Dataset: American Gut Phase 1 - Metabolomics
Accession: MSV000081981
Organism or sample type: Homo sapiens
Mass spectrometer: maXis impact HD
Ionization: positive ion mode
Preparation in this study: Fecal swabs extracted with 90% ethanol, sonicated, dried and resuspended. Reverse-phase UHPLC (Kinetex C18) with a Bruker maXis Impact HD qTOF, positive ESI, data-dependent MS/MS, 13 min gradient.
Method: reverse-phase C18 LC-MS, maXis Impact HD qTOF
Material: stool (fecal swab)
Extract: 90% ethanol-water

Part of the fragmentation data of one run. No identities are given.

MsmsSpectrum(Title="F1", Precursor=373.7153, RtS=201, ms2=[
    (89.059,100),
    (133.085,81),
    (136.061,10),
    (144.077,51),
    (166.090,55),
    (175.096,11),
    (177.113,33),
    (188.102,35),
    (210.116,18),
    (221.135,13)
])

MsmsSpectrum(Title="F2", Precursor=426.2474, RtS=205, ms2=[
    (87.042,21),
    (89.059,100),
    (99.044,17),
    (111.042,15),
    (133.085,85),
    (144.078,15),
    (166.090,16),
    (177.111,26),
    (219.122,16),
    (263.148,14)
])

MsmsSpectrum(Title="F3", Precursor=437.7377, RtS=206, ms2=[
    (87.043,51),
    (89.058,100),
    (133.086,92),
    (177.111,48),
    (219.126,22),
    (252.130,24),
    (349.179,20),
    (393.207,27),
    (435.221,25),
    (436.219,20)
])

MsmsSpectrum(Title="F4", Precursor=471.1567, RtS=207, ms2=[
    (89.059,8),
    (127.111,4),
    (140.106,99),
    (141.112,5),
    (373.158,6),
    (391.162,100),
    (392.168,17),
    (393.161,31),
    (394.164,4),
    (471.156,8)
])

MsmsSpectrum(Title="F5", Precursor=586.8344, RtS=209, ms2=[
    (89.059,36),
    (133.085,34),
    (393.213,12),
    (567.333,12),
    (567.828,14),
    (575.844,11),
    (576.343,13),
    (578.323,100),
    (578.824,41),
    (579.325,15)
])

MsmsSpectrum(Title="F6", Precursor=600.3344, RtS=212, ms2=[
    (87.043,21),
    (89.058,100),
    (133.085,85),
    (177.110,27),
    (349.185,24),
    (393.211,31),
    (437.238,31),
    (589.341,39),
    (589.849,26),
    (600.335,90)
])

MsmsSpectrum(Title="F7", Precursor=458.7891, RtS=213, ms2=[
    (80.054,18),
    (87.042,18),
    (89.058,99),
    (102.067,20),
    (103.039,24),
    (133.085,100),
    (155.098,21),
    (166.089,30),
    (177.112,55),
    (221.139,23)
])

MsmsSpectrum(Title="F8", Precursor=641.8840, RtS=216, ms2=[
    (89.058,69),
    (133.085,100),
    (177.112,35),
    (349.181,24),
    (393.212,20),
    (437.234,25),
    (481.263,26),
    (633.372,33),
    (633.870,17),
    (641.885,24)
])

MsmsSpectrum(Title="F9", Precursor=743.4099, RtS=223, ms2=[
    (89.059,20),
    (133.085,20),
    (481.264,8),
    (525.288,7),
    (732.416,26),
    (732.915,18),
    (740.395,23),
    (740.920,36),
    (741.424,28),
    (743.406,100)
])

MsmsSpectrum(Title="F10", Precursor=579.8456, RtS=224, ms2=[
    (89.059,81),
    (133.085,79),
    (177.111,39),
    (193.049,67),
    (232.131,29),
    (568.856,24),
    (571.331,75),
    (571.835,39),
    (577.370,23),
    (579.845,100)
])

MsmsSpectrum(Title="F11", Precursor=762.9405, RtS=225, ms2=[
    (89.059,58),
    (133.085,67),
    (177.112,29),
    (525.285,25),
    (751.950,40),
    (754.429,56),
    (754.930,42),
    (755.429,24),
    (760.467,31),
    (762.933,100)
])

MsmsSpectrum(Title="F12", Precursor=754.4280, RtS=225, ms2=[
    (89.059,71),
    (133.085,100),
    (177.111,60),
    (349.184,24),
    (481.262,21),
    (525.284,31),
    (569.314,20),
    (751.950,57),
    (752.453,48),
    (754.429,79)
])

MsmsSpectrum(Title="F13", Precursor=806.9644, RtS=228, ms2=[
    (89.059,54),
    (133.085,62),
    (177.112,25),
    (795.970,30),
    (796.479,32),
    (798.456,33),
    (798.951,38),
    (804.487,29),
    (804.988,28),
    (806.960,100)
])

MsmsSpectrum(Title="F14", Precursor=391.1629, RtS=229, ms2=[
    (89.057,4),
    (140.106,100),
    (141.107,13),
    (145.103,4),
    (355.263,7),
    (373.152,20),
    (373.190,4),
    (374.153,4),
    (389.251,5),
    (391.165,60)
])

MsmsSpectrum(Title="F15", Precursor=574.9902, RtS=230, ms2=[
    (89.059,100),
    (133.085,83),
    (177.112,34),
    (221.139,21),
    (423.173,37),
    (437.237,21),
    (481.261,21),
    (525.299,18),
    (569.319,36),
    (569.653,21)
])

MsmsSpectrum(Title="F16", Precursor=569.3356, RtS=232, ms2=[
    (87.043,12),
    (89.059,100),
    (133.085,77),
    (155.068,10),
    (177.112,36),
    (221.138,15),
    (239.147,11),
    (287.150,10),
    (327.203,10),
    (415.255,10)
])

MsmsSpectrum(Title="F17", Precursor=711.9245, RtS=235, ms2=[
    (87.041,12),
    (89.058,45),
    (133.085,58),
    (177.112,38),
    (193.046,16),
    (700.929,15),
    (703.414,18),
    (709.451,47),
    (709.953,25),
    (711.923,100)
])

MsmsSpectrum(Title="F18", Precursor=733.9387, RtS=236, ms2=[
    (89.058,36),
    (133.086,41),
    (177.112,33),
    (377.149,17),
    (405.140,17),
    (722.943,19),
    (725.930,22),
    (731.458,53),
    (731.965,36),
    (733.939,100)
])

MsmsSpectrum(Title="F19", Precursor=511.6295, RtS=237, ms2=[
    (89.059,97),
    (124.079,23),
    (133.085,100),
    (144.076,31),
    (155.099,24),
    (166.090,32),
    (177.112,55),
    (188.102,28),
    (199.126,20),
    (210.118,20)
])

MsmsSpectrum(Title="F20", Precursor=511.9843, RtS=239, ms2=[
    (80.054,19),
    (89.059,88),
    (124.080,18),
    (133.086,100),
    (144.076,17),
    (155.099,17),
    (166.090,26),
    (177.112,62),
    (199.123,20),
    (221.139,36)
])

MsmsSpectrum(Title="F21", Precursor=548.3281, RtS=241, ms2=[
    (89.059,95),
    (102.068,21),
    (124.082,20),
    (133.085,100),
    (155.098,26),
    (166.090,32),
    (177.110,55),
    (188.103,27),
    (221.138,33),
    (232.130,19)
])

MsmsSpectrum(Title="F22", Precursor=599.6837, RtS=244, ms2=[
    (89.059,78),
    (133.085,100),
    (144.076,28),
    (166.089,28),
    (177.111,70),
    (188.104,25),
    (210.116,26),
    (221.138,27),
    (254.142,23),
    (599.677,39)
])

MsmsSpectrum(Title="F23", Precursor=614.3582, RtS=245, ms2=[
    (89.059,84),
    (133.085,100),
    (144.077,28),
    (166.090,32),
    (177.112,65),
    (188.103,28),
    (210.116,22),
    (221.138,29),
    (232.129,19),
    (614.358,26)
])

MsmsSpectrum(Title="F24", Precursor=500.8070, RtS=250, ms2=[
    (80.054,23),
    (87.043,12),
    (89.059,98),
    (102.067,43),
    (124.081,44),
    (133.085,100),
    (146.094,24),
    (155.100,34),
    (177.112,50),
    (221.138,19)
])

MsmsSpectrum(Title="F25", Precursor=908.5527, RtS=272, ms2=[
    (87.043,23),
    (89.059,86),
    (102.067,18),
    (117.090,16),
    (124.081,22),
    (133.085,100),
    (177.112,68),
    (221.138,36),
    (243.151,20),
    (265.165,24)
])

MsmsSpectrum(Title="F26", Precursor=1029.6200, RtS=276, ms2=[
    (87.043,18),
    (89.059,62),
    (124.081,12),
    (133.085,100),
    (134.089,11),
    (177.112,30),
    (1026.624,13),
    (1026.871,13),
    (1027.375,16),
    (1027.850,13)
])

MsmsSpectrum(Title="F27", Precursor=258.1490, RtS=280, ms2=[
    (158.062,3),
    (159.065,2),
    (162.057,2),
    (172.075,2),
    (183.066,4),
    (184.074,14),
    (198.093,12),
    (199.097,2),
    (212.104,2),
    (258.148,100)
])

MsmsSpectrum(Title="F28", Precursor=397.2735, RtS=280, ms2=[
    (90.062,5),
    (203.177,6),
    (231.170,6),
    (291.131,6),
    (344.239,6),
    (358.287,6),
    (364.177,6),
    (372.097,6),
    (375.255,8),
    (397.272,100)
])

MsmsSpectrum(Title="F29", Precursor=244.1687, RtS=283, ms2=[
    (91.053,4),
    (153.932,4),
    (159.067,10),
    (160.075,4),
    (172.072,8),
    (174.117,4),
    (184.071,5),
    (184.212,5),
    (242.156,4),
    (244.169,100)
])

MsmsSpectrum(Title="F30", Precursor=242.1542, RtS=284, ms2=[
    (159.070,5),
    (160.072,3),
    (167.076,2),
    (168.077,2),
    (172.078,5),
    (184.075,21),
    (185.081,12),
    (186.087,4),
    (224.176,2),
    (242.154,100)
])

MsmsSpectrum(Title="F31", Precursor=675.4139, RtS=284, ms2=[
    (87.043,25),
    (89.060,100),
    (102.067,40),
    (124.080,42),
    (133.085,88),
    (155.098,19),
    (168.106,21),
    (177.112,85),
    (190.118,23),
    (221.141,19)
])

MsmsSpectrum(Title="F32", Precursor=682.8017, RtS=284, ms2=[
    (80.054,22),
    (87.043,25),
    (89.059,83),
    (102.068,25),
    (124.078,25),
    (133.085,100),
    (155.097,23),
    (177.112,53),
    (193.049,18),
    (221.137,23)
])

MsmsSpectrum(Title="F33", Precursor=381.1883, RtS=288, ms2=[
    (98.123,17),
    (118.035,19),
    (273.030,16),
    (276.057,18),
    (294.068,27),
    (317.077,21),
    (321.171,26),
    (335.086,34),
    (337.089,33),
    (381.191,100)
])

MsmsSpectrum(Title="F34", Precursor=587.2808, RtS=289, ms2=[
    (80.055,20),
    (89.060,83),
    (102.066,32),
    (124.078,32),
    (133.085,100),
    (146.092,60),
    (166.093,18),
    (177.111,64),
    (221.137,25),
    (299.141,23)
])

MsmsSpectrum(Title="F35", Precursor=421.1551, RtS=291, ms2=[
    (150.091,100),
    (151.091,7),
    (276.156,4),
    (301.156,3),
    (373.151,19),
    (375.145,6),
    (385.146,3),
    (403.144,8),
    (405.129,4),
    (421.155,10)
])

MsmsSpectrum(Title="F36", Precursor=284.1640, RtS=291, ms2=[
    (89.062,9),
    (93.070,10),
    (153.965,8),
    (159.066,13),
    (172.073,19),
    (177.172,9),
    (196.121,8),
    (198.092,12),
    (268.125,11),
    (284.160,100)
])

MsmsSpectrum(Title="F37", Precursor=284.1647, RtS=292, ms2=[
    (154.066,7),
    (158.061,18),
    (159.070,18),
    (172.075,19),
    (175.057,10),
    (176.069,9),
    (198.076,8),
    (217.081,9),
    (228.107,8),
    (284.163,100)
])

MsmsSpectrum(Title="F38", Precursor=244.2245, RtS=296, ms2=[
    (76.037,9),
    (116.002,12),
    (127.040,11),
    (145.056,17),
    (147.060,10),
    (159.067,100),
    (172.078,14),
    (198.224,19),
    (225.125,17),
    (244.226,50)
])

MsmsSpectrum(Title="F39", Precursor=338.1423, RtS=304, ms2=[
    (175.062,100),
    (176.060,16),
    (188.067,15),
    (189.075,13),
    (205.099,14),
    (216.098,12),
    (230.121,17),
    (239.155,13),
    (259.159,63),
    (338.141,84)
])

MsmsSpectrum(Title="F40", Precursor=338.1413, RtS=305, ms2=[
    (175.038,12),
    (175.061,100),
    (176.062,9),
    (188.069,46),
    (202.085,20),
    (259.155,13),
    (299.170,8),
    (317.184,10),
    (324.045,6),
    (338.142,84)
])

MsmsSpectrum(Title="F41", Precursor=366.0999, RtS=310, ms2=[
    (157.192,16),
    (261.103,70),
    (262.112,17),
    (278.066,54),
    (279.060,19),
    (287.121,21),
    (303.061,14),
    (319.093,100),
    (320.095,19),
    (366.104,35)
])

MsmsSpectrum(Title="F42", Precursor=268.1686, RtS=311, ms2=[
    (145.052,11),
    (147.055,7),
    (159.066,15),
    (172.078,21),
    (173.085,12),
    (183.068,19),
    (184.076,19),
    (210.092,28),
    (211.104,13),
    (268.168,100)
])

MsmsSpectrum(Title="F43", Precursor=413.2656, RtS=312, ms2=[
    (99.977,37),
    (149.130,35),
    (165.109,37),
    (185.069,49),
    (247.173,53),
    (351.172,45),
    (373.128,45),
    (411.202,100),
    (411.300,40),
    (411.316,52)
])

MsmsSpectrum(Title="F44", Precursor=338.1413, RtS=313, ms2=[
    (175.060,100),
    (176.067,7),
    (186.100,6),
    (188.071,22),
    (189.077,13),
    (202.088,9),
    (217.112,6),
    (243.091,6),
    (259.160,10),
    (338.145,56)
])

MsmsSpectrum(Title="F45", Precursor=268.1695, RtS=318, ms2=[
    (159.067,6),
    (183.067,8),
    (184.073,5),
    (196.075,4),
    (197.082,3),
    (198.093,2),
    (210.091,14),
    (211.096,7),
    (224.108,2),
    (268.169,100)
])

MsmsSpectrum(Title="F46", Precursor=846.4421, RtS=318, ms2=[
    (119.085,59),
    (120.088,6),
    (135.080,31),
    (281.138,10),
    (415.211,100),
    (416.215,29),
    (432.238,29),
    (433.243,9),
    (437.192,43),
    (438.200,4)
])

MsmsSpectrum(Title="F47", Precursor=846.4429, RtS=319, ms2=[
    (119.085,67),
    (120.089,6),
    (135.080,29),
    (136.083,4),
    (281.138,13),
    (415.212,100),
    (416.214,29),
    (432.238,32),
    (433.239,7),
    (437.193,37)
])

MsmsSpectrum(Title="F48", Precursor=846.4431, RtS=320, ms2=[
    (119.085,44),
    (135.080,16),
    (147.066,8),
    (281.135,12),
    (415.212,100),
    (416.212,29),
    (432.237,32),
    (433.245,9),
    (437.191,42),
    (438.194,6)
])

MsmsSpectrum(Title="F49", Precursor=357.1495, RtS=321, ms2=[
    (130.081,17),
    (131.086,11),
    (173.131,9),
    (177.114,11),
    (265.017,9),
    (307.064,11),
    (332.194,12),
    (348.213,10),
    (355.265,29),
    (357.146,100)
])

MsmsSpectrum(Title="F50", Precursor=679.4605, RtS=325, ms2=[
    (87.046,4),
    (89.059,3),
    (185.085,3),
    (210.115,5),
    (335.162,5),
    (371.169,5),
    (619.406,5),
    (677.411,9),
    (677.909,3),
    (679.462,100)
])

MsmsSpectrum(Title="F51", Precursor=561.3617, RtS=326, ms2=[
    (89.058,11),
    (133.085,14),
    (146.096,9),
    (221.134,7),
    (239.113,7),
    (265.167,9),
    (303.877,8),
    (523.376,7),
    (559.346,13),
    (561.363,100)
])

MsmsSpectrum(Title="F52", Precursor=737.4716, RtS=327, ms2=[
    (124.079,48),
    (133.083,100),
    (155.107,42),
    (167.075,48),
    (298.167,45),
    (303.205,45),
    (559.250,46),
    (679.460,82),
    (680.289,42),
    (680.483,57)
])

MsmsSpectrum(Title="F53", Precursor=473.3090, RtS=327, ms2=[
    (240.985,5),
    (276.999,5),
    (387.150,9),
    (405.155,21),
    (423.181,10),
    (428.178,33),
    (455.324,8),
    (464.229,5),
    (471.292,6),
    (473.310,100)
])

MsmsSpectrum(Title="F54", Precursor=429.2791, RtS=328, ms2=[
    (121.027,8),
    (216.119,6),
    (222.972,7),
    (230.073,7),
    (277.079,6),
    (369.134,6),
    (405.170,8),
    (411.257,12),
    (412.238,8),
    (429.279,100)
])

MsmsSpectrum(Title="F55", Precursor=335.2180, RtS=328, ms2=[
    (97.099,9),
    (103.076,10),
    (107.050,10),
    (155.010,13),
    (183.072,8),
    (244.165,8),
    (245.111,10),
    (286.282,8),
    (333.155,9),
    (335.221,100)
])

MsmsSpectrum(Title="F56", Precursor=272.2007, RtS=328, ms2=[
    (159.068,10),
    (160.076,2),
    (172.075,5),
    (173.079,1),
    (183.067,1),
    (184.075,6),
    (185.082,5),
    (186.090,2),
    (270.186,12),
    (272.200,100)
])

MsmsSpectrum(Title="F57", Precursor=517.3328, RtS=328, ms2=[
    (177.107,3),
    (225.124,3),
    (264.190,6),
    (282.933,4),
    (327.726,4),
    (397.132,3),
    (499.322,7),
    (515.287,4),
    (515.326,4),
    (517.333,100)
])

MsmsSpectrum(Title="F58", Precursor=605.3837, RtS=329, ms2=[
    (89.058,18),
    (102.064,11),
    (133.087,9),
    (176.105,8),
    (177.117,16),
    (222.147,8),
    (547.376,12),
    (602.988,9),
    (603.379,11),
    (605.386,100)
])

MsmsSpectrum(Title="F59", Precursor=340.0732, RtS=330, ms2=[
    (236.976,13),
    (238.976,24),
    (239.968,4),
    (251.984,5),
    (252.989,5),
    (264.003,12),
    (265.005,9),
    (266.000,11),
    (338.075,44),
    (340.072,100)
])

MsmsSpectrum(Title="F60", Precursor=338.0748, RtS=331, ms2=[
    (195.959,5),
    (236.976,35),
    (238.975,27),
    (239.965,8),
    (241.963,4),
    (250.993,3),
    (251.984,7),
    (264.004,11),
    (266.000,4),
    (338.076,100)
])

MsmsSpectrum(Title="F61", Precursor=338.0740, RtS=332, ms2=[
    (157.085,5),
    (235.133,5),
    (236.976,47),
    (238.976,38),
    (239.970,13),
    (249.988,8),
    (251.977,7),
    (264.001,5),
    (266.012,8),
    (338.073,100)
])

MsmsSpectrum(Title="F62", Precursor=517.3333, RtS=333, ms2=[
    (133.091,5),
    (184.077,5),
    (405.149,6),
    (457.316,5),
    (459.328,5),
    (485.284,5),
    (499.322,9),
    (515.318,94),
    (515.628,7),
    (517.333,100)
])

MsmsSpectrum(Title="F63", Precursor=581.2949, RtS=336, ms2=[
    (89.059,46),
    (133.100,29),
    (159.116,39),
    (183.079,26),
    (201.164,41),
    (221.131,34),
    (403.209,23),
    (463.238,38),
    (517.696,22),
    (581.287,100)
])

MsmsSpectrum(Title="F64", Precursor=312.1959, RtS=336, ms2=[
    (158.059,8),
    (159.065,6),
    (172.073,14),
    (183.068,8),
    (184.073,16),
    (185.085,13),
    (186.058,13),
    (225.041,6),
    (293.205,16),
    (312.196,100)
])

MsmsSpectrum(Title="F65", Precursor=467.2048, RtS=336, ms2=[
    (109.106,10),
    (197.187,12),
    (311.095,12),
    (341.176,12),
    (355.080,12),
    (365.140,10),
    (367.335,13),
    (423.225,11),
    (465.297,13),
    (467.204,100)
])

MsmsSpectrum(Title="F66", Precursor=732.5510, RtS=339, ms2=[
    (117.094,42),
    (132.070,42),
    (133.085,33),
    (260.184,35),
    (357.144,37),
    (371.163,30),
    (467.205,32),
    (601.337,26),
    (730.502,33),
    (732.550,100)
])

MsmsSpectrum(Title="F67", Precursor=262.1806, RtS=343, ms2=[
    (172.109,7),
    (186.133,8),
    (201.116,9),
    (219.131,7),
    (229.145,62),
    (230.163,14),
    (244.125,8),
    (244.169,52),
    (245.171,27),
    (262.182,100)
])

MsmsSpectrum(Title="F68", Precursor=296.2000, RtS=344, ms2=[
    (137.127,3),
    (159.067,9),
    (168.084,4),
    (184.075,62),
    (185.081,27),
    (186.087,4),
    (199.119,3),
    (279.230,5),
    (294.215,4),
    (296.201,100)
])

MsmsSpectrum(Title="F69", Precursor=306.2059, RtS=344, ms2=[
    (99.033,8),
    (228.075,9),
    (229.144,52),
    (230.131,7),
    (244.169,100),
    (245.172,37),
    (246.837,6),
    (304.146,10),
    (304.273,9),
    (306.202,92)
])

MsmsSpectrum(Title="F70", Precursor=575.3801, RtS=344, ms2=[
    (143.083,7),
    (173.135,7),
    (201.162,7),
    (499.299,12),
    (517.371,13),
    (521.707,8),
    (557.373,12),
    (572.792,7),
    (573.377,8),
    (575.377,100)
])

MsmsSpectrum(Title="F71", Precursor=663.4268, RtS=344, ms2=[
    (119.087,11),
    (131.090,9),
    (133.088,18),
    (147.116,9),
    (287.193,14),
    (329.182,9),
    (585.345,12),
    (605.411,12),
    (661.427,15),
    (663.426,100)
])

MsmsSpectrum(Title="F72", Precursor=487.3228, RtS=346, ms2=[
    (155.007,5),
    (313.278,18),
    (402.179,5),
    (419.172,14),
    (443.193,5),
    (445.224,5),
    (468.362,6),
    (469.324,11),
    (485.309,14),
    (487.324,100)
])

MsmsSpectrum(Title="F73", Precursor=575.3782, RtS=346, ms2=[
    (81.943,2),
    (124.084,3),
    (177.112,5),
    (201.157,3),
    (252.153,3),
    (517.370,12),
    (518.371,3),
    (557.358,4),
    (573.368,9),
    (575.377,100)
])

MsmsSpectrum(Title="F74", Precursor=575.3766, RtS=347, ms2=[
    (89.058,4),
    (102.066,3),
    (133.087,7),
    (201.162,2),
    (433.267,2),
    (517.378,3),
    (557.375,5),
    (572.427,3),
    (573.364,18),
    (575.377,100)
])

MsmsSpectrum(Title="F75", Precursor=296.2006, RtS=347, ms2=[
    (81.068,3),
    (150.098,3),
    (159.067,5),
    (168.082,11),
    (172.074,6),
    (184.076,58),
    (185.083,33),
    (186.087,22),
    (278.222,4),
    (296.199,100)
])

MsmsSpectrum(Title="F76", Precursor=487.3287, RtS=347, ms2=[
    (251.981,5),
    (313.271,11),
    (401.164,10),
    (419.176,8),
    (420.175,6),
    (437.195,9),
    (469.324,6),
    (485.268,5),
    (485.306,16),
    (487.324,100)
])

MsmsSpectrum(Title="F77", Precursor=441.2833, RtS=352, ms2=[
    (121.097,7),
    (177.115,9),
    (203.181,8),
    (261.129,5),
    (319.195,6),
    (379.211,15),
    (417.743,6),
    (435.150,7),
    (439.229,100),
    (441.288,73)
])

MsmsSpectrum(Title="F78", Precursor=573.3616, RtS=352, ms2=[
    (89.061,10),
    (133.088,17),
    (155.100,4),
    (515.359,18),
    (516.799,5),
    (517.365,6),
    (535.397,5),
    (555.416,6),
    (571.372,5),
    (573.360,100)
])

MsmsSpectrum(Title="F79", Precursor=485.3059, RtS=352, ms2=[
    (295.269,6),
    (313.272,24),
    (314.272,11),
    (320.755,8),
    (365.130,9),
    (401.167,7),
    (419.180,14),
    (427.298,7),
    (483.296,13),
    (485.312,100)
])

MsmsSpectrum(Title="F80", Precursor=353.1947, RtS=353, ms2=[
    (151.149,17),
    (195.121,17),
    (207.144,7),
    (260.922,8),
    (268.866,6),
    (293.171,8),
    (331.310,11),
    (337.292,6),
    (351.218,34),
    (353.195,100)
])

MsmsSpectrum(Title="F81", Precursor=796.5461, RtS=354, ms2=[
    (87.043,6),
    (199.127,5),
    (223.113,5),
    (290.194,4),
    (611.319,5),
    (672.071,5),
    (793.496,29),
    (794.489,5),
    (794.934,4),
    (796.551,100)
])

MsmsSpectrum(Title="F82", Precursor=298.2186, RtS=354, ms2=[
    (109.101,7),
    (139.074,7),
    (146.060,12),
    (172.075,26),
    (184.073,11),
    (246.985,7),
    (257.244,9),
    (274.081,7),
    (296.199,10),
    (298.218,100)
])

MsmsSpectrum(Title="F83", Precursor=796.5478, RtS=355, ms2=[
    (133.089,6),
    (331.711,5),
    (394.716,5),
    (454.291,7),
    (467.196,5),
    (735.490,7),
    (793.436,8),
    (793.489,38),
    (794.479,19),
    (796.547,100)
])

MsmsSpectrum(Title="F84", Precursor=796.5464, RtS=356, ms2=[
    (313.275,5),
    (371.157,6),
    (423.182,5),
    (467.207,7),
    (563.366,5),
    (792.573,8),
    (792.634,5),
    (793.493,26),
    (794.502,7),
    (796.548,100)
])

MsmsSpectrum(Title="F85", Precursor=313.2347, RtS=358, ms2=[
    (83.087,1),
    (85.107,1),
    (96.090,1),
    (159.067,4),
    (160.077,2),
    (162.064,1),
    (172.081,2),
    (184.076,1),
    (279.224,1),
    (313.235,100)
])

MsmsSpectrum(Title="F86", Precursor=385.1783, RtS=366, ms2=[
    (84.082,9),
    (133.065,15),
    (172.131,6),
    (174.008,7),
    (184.204,6),
    (197.160,10),
    (213.162,7),
    (310.321,7),
    (383.332,7),
    (385.181,100)
])

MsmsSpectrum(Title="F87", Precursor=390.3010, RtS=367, ms2=[
    (95.084,12),
    (143.079,9),
    (149.131,16),
    (233.204,10),
    (249.182,10),
    (299.079,10),
    (337.119,14),
    (357.273,13),
    (371.266,11),
    (390.302,100)
])

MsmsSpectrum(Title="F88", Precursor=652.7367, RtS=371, ms2=[
    (89.058,20),
    (121.064,31),
    (133.085,70),
    (177.111,45),
    (247.205,27),
    (353.228,100),
    (645.065,19),
    (650.103,22),
    (650.754,19),
    (651.079,32)
])

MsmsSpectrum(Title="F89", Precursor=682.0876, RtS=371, ms2=[
    (89.060,7),
    (133.087,16),
    (177.108,7),
    (183.104,7),
    (221.136,10),
    (353.231,100),
    (354.235,18),
    (385.178,8),
    (680.086,6),
    (682.083,15)
])

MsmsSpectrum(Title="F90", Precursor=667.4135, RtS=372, ms2=[
    (89.058,56),
    (133.085,89),
    (144.077,35),
    (177.112,48),
    (221.138,25),
    (291.232,31),
    (353.230,36),
    (665.425,50),
    (665.760,42),
    (667.405,100)
])

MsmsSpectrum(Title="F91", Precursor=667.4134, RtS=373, ms2=[
    (89.059,70),
    (133.085,58),
    (177.110,43),
    (291.231,30),
    (407.202,27),
    (451.229,28),
    (660.076,30),
    (665.427,62),
    (665.761,49),
    (667.412,100)
])

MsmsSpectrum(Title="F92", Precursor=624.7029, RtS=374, ms2=[
    (89.059,4),
    (133.085,5),
    (245.938,3),
    (393.971,3),
    (477.991,4),
    (540.008,8),
    (558.018,3),
    (622.029,100),
    (623.035,22),
    (624.700,10)
])

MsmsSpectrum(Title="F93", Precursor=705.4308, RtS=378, ms2=[
    (89.059,16),
    (133.085,21),
    (177.112,10),
    (221.139,12),
    (243.153,6),
    (247.206,6),
    (694.435,8),
    (702.946,72),
    (703.447,53),
    (705.424,100)
])

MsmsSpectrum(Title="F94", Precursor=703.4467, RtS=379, ms2=[
    (87.043,15),
    (89.059,32),
    (121.064,15),
    (133.085,52),
    (221.138,18),
    (247.205,21),
    (291.231,20),
    (700.468,22),
    (700.970,26),
    (703.447,100)
])

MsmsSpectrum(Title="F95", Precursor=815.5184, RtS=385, ms2=[
    (89.059,2),
    (177.110,2),
    (184.074,3),
    (752.397,2),
    (811.387,2),
    (811.415,2),
    (811.554,10),
    (812.555,3),
    (814.009,2),
    (815.513,100)
])

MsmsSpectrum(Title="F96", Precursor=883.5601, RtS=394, ms2=[
    (103.039,4),
    (117.088,1),
    (177.110,2),
    (825.554,9),
    (826.566,5),
    (827.549,1),
    (879.604,9),
    (880.618,6),
    (881.414,2),
    (883.563,100)
])

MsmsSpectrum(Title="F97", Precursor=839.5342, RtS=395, ms2=[
    (103.037,2),
    (781.529,11),
    (782.528,3),
    (783.533,1),
    (835.491,2),
    (835.581,8),
    (836.579,4),
    (837.461,1),
    (837.584,2),
    (839.535,100)
])

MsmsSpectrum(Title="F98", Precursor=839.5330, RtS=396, ms2=[
    (87.045,1),
    (89.060,1),
    (177.118,2),
    (773.472,1),
    (781.524,14),
    (782.553,4),
    (835.578,6),
    (836.584,2),
    (837.559,2),
    (839.535,100)
])

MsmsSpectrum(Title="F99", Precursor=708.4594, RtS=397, ms2=[
    (89.059,1),
    (133.083,2),
    (184.074,3),
    (185.072,1),
    (649.401,2),
    (649.449,28),
    (650.454,10),
    (651.458,3),
    (705.442,2),
    (708.459,100)
])

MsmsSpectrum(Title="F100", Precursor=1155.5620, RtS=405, ms2=[
    (169.108,15),
    (341.041,11),
    (795.433,14),
    (855.466,12),
    (975.483,12),
    (1035.521,11),
    (1152.586,17),
    (1153.553,34),
    (1153.617,17),
    (1155.561,100)
])
